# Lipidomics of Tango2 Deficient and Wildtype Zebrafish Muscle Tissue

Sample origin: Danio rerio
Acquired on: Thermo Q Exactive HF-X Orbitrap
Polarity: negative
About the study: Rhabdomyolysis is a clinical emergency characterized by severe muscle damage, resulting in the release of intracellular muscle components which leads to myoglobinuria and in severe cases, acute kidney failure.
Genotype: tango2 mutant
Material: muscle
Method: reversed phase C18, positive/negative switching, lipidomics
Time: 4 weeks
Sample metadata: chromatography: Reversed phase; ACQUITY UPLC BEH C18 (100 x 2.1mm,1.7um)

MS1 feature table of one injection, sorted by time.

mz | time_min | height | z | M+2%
218.943 | 0.82 | 4.8e5 | - | -
228.969 | 0.84 | 2.4e5 | - | -
225.897 | 0.84 | 1.9e5 | - | -
599.051 | 0.84 | 1.9e5 | - | -
610.205 | 0.87 | 2.4e5 | - | -
218.934 | 0.89 | 5.0e5 | - | -
861.601 | 0.89 | 2.9e5 | - | -
397.226 | 0.89 | 2.3e5 | - | -
203.832 | 0.92 | 2.6e5 | - | -
861.618 | 0.96 | 3.1e5 | - | -
877.088 | 0.96 | 1.7e5 | - | -
1666.966 | 0.99 | 2.5e5 | - | -
337.205 | 0.99 | 1.9e5 | - | -
301.863 | 0.99 | 1.9e5 | - | -
669.052 | 0.99 | 1.9e5 | - | -
863.554 | 1.01 | 8.9e5 | - | -
862.554 | 1.01 | 2.9e5 | - | -
222.842 | 1.03 | 1.5e5 | - | -
217.865 | 1.06 | 4.4e5 | - | -
209.834 | 1.08 | 1.0e6 | - | -
862.633 | 1.10 | 9.1e5 | - | -
591.263 | 1.15 | 8.2e5 | - | -
555.267 | 1.15 | 7.9e5 | - | -
234.063 | 1.15 | 7.3e5 | - | -
687.347 | 1.15 | 6.6e5 | - | -
611.294 | 1.15 | 6.5e5 | - | -
629.304 | 1.15 | 5.7e5 | - | -
481.230 | 1.17 | 1.1e6 | - | -
595.299 | 1.17 | 9.8e5 | - | -
539.272 | 1.17 | 9.7e5 | - | -
613.309 | 1.17 | 8.3e5 | - | -
537.257 | 1.17 | 8.1e5 | - | -
653.342 | 1.17 | 7.7e5 | - | -
862.585 | 1.17 | 7.7e5 | - | -
597.314 | 1.17 | 7.6e5 | - | -
579.228 | 1.17 | 7.5e5 | - | -
641.341 | 1.17 | 7.3e5 | - | -
729.393 | 1.17 | 7.2e5 | - | -
637.272 | 1.17 | 6.8e5 | - | -
549.256 | 1.17 | 6.6e5 | - | -
527.272 | 1.17 | 6.5e5 | - | -
671.353 | 1.17 | 6.5e5 | - | -
651.325 | 1.17 | 6.3e5 | - | -
553.287 | 1.17 | 6.0e5 | - | -
637.310 | 1.17 | 6.0e5 | - | -
609.314 | 1.17 | 5.8e5 | - | -
715.379 | 1.17 | 5.6e5 | - | -
567.266 | 1.17 | 5.5e5 | - | -
625.310 | 1.17 | 5.3e5 | - | -
657.337 | 1.17 | 5.2e5 | - | -
547.183 | 1.17 | 5.2e5 | - | -
697.366 | 1.17 | 5.1e5 | - | -
699.383 | 1.17 | 5.1e5 | - | -
559.277 | 1.17 | 5.0e5 | - | -
639.325 | 1.17 | 5.0e5 | - | -
649.271 | 1.17 | 5.0e5 | - | -
505.230 | 1.17 | 4.9e5 | - | -
695.314 | 1.17 | 4.9e5 | - | -
727.379 | 1.17 | 4.9e5 | - | -
743.373 | 1.17 | 4.8e5 | - | -
583.299 | 1.17 | 4.7e5 | - | -
725.363 | 1.17 | 4.7e5 | - | -
771.404 | 1.17 | 4.4e5 | - | -
769.427 | 1.17 | 4.3e5 | - | -
641.303 | 1.17 | 4.3e5 | - | -
231.087 | 1.17 | 4.3e5 | - | -
245.103 | 1.17 | 4.2e5 | - | -
249.023 | 1.17 | 4.2e5 | - | -
785.421 | 1.17 | 4.1e5 | - | -
733.392 | 1.17 | 3.9e5 | - | -
773.423 | 1.17 | 3.9e5 | - | -
829.448 | 1.17 | 3.9e5 | - | -
437.204 | 1.17 | 3.9e5 | - | -
569.282 | 1.17 | 3.7e5 | - | -
655.321 | 1.17 | 3.1e5 | - | -
639.285 | 1.17 | 3.1e5 | - | -
419.194 | 1.19 | 1.2e6 | - | -
345.156 | 1.19 | 1.1e6 | - | -
523.277 | 1.19 | 1.0e6 | - | -
421.209 | 1.19 | 7.4e5 | - | -
493.230 | 1.19 | 7.4e5 | - | -
637.346 | 1.19 | 7.2e5 | - | -
635.255 | 1.19 | 6.8e5 | - | -
655.357 | 1.19 | 6.7e5 | - | -
551.272 | 1.19 | 6.5e5 | - | -
507.246 | 1.19 | 6.5e5 | - | -
623.256 | 1.19 | 6.3e5 | - | -
495.246 | 1.19 | 6.2e5 | - | -
737.325 | 1.19 | 6.0e5 | - | -
621.276 | 1.19 | 5.5e5 | - | -
581.282 | 1.19 | 5.4e5 | - | -
683.352 | 1.19 | 5.4e5 | - | -
529.173 | 1.19 | 5.4e5 | - | -
287.114 | 1.19 | 5.4e5 | - | -
357.156 | 1.19 | 5.3e5 | - | -
711.384 | 1.19 | 5.1e5 | - | -
665.342 | 1.19 | 4.9e5 | - | -
563.272 | 1.19 | 4.7e5 | - | -
585.314 | 1.19 | 4.7e5 | - | -
623.293 | 1.19 | 4.6e5 | - | -
501.235 | 1.19 | 4.5e5 | - | -
767.410 | 1.19 | 4.3e5 | - | -
681.336 | 1.19 | 4.1e5 | - | -
565.251 | 1.19 | 3.9e5 | - | -
515.193 | 1.19 | 3.9e5 | - | -
667.321 | 1.19 | 3.8e5 | - | -
639.360 | 1.19 | 3.7e5 | - | -
737.362 | 1.19 | 3.6e5 | - | -
533.224 | 1.19 | 3.3e5 | - | -
363.167 | 1.19 | 3.3e5 | - | -
541.287 | 1.19 | 2.6e5 | - | -
521.262 | 1.22 | 1.2e6 | 1 | -
403.198 | 1.22 | 1.2e6 | - | -
315.146 | 1.22 | 1.1e6 | - | -
463.220 | 1.22 | 1.0e6 | - | -
241.108 | 1.22 | 9.8e5 | - | -
461.240 | 1.22 | 9.7e5 | - | -
477.235 | 1.22 | 8.7e5 | - | -
491.251 | 1.22 | 8.3e5 | - | -
347.172 | 1.22 | 8.2e5 | - | -
405.214 | 1.22 | 8.2e5 | - | -
429.214 | 1.22 | 8.0e5 | - | -
433.209 | 1.22 | 7.5e5 | - | -
453.235 | 1.22 | 7.4e5 | - | -
459.225 | 1.22 | 7.4e5 | - | -
519.246 | 1.22 | 7.1e5 | - | -
475.221 | 1.22 | 7.1e5 | - | -
331.140 | 1.22 | 6.6e5 | - | -
215.092 | 1.22 | 6.6e5 | - | -
271.119 | 1.22 | 6.4e5 | - | -
607.262 | 1.22 | 6.4e5 | - | -
533.262 | 1.22 | 6.2e5 | - | -
581.320 | 1.22 | 6.0e5 | - | -
635.331 | 1.22 | 5.8e5 | - | -
401.182 | 1.22 | 5.6e5 | - | -
615.264 | 1.22 | 5.4e5 | - | -
449.203 | 1.22 | 5.4e5 | - | -
621.315 | 1.22 | 5.3e5 | - | -
375.167 | 1.22 | 5.2e5 | - | -
607.299 | 1.22 | 5.0e5 | - | -
535.240 | 1.22 | 4.9e5 | - | -
679.321 | 1.22 | 4.9e5 | - | -
399.203 | 1.22 | 4.8e5 | - | -
297.134 | 1.22 | 4.8e5 | - | -
301.129 | 1.22 | 4.7e5 | - | -
619.300 | 1.22 | 4.7e5 | - | -
327.145 | 1.22 | 4.5e5 | - | -
563.234 | 1.22 | 4.5e5 | - | -
257.103 | 1.22 | 4.4e5 | - | -
343.140 | 1.22 | 4.4e5 | - | -
479.214 | 1.22 | 4.2e5 | - | -
525.256 | 1.22 | 3.9e5 | - | -
721.367 | 1.22 | 3.8e5 | - | -
561.257 | 1.22 | 3.8e5 | - | -
695.352 | 1.22 | 3.8e5 | - | -
503.194 | 1.22 | 3.8e5 | - | -
579.267 | 1.22 | 3.7e5 | - | -
609.278 | 1.22 | 3.7e5 | - | -
379.198 | 1.22 | 3.6e5 | - | -
699.347 | 1.22 | 3.6e5 | - | -
411.203 | 1.22 | 3.6e5 | - | -
569.319 | 1.22 | 3.5e5 | - | -
391.162 | 1.22 | 3.5e5 | - | -
469.246 | 1.22 | 3.1e5 | - | -
325.166 | 1.22 | 3.1e5 | - | -
473.202 | 1.22 | 2.9e5 | - | -
753.431 | 1.22 | 2.8e5 | - | -
329.161 | 1.24 | 1.2e6 | - | -
449.241 | 1.24 | 1.1e6 | - | -
579.304 | 1.24 | 1.1e6 | 1 | -
489.272 | 1.24 | 1.1e6 | 1 | -
563.309 | 1.24 | 1.1e6 | - | -
445.245 | 1.24 | 1.0e6 | 1 | -
389.183 | 1.24 | 9.8e5 | - | -
507.282 | 1.24 | 9.0e5 | - | -
371.208 | 1.24 | 8.7e5 | - | -
535.277 | 1.24 | 8.6e5 | - | -
445.209 | 1.24 | 8.4e5 | - | -
547.314 | 1.24 | 8.0e5 | - | -
549.293 | 1.24 | 7.7e5 | - | -
429.250 | 1.24 | 7.5e5 | - | -
359.208 | 1.24 | 7.3e5 | - | -
371.172 | 1.24 | 7.2e5 | - | -
545.298 | 1.24 | 7.1e5 | - | -
509.261 | 1.24 | 7.0e5 | - | -
565.324 | 1.24 | 6.9e5 | - | -
355.177 | 1.24 | 6.7e5 | - | -
243.124 | 1.24 | 6.7e5 | - | -
565.288 | 1.24 | 6.3e5 | - | -
517.267 | 1.24 | 6.1e5 | - | -
605.321 | 1.24 | 6.1e5 | - | -
625.346 | 1.24 | 6.1e5 | - | -
385.188 | 1.24 | 6.1e5 | - | -
511.276 | 1.24 | 6.0e5 | - | -
343.177 | 1.24 | 6.0e5 | - | -
591.304 | 1.24 | 5.8e5 | - | -
737.399 | 1.24 | 5.6e5 | - | -
369.192 | 1.24 | 5.5e5 | - | -
577.324 | 1.24 | 5.4e5 | - | -
389.219 | 1.24 | 5.4e5 | - | -
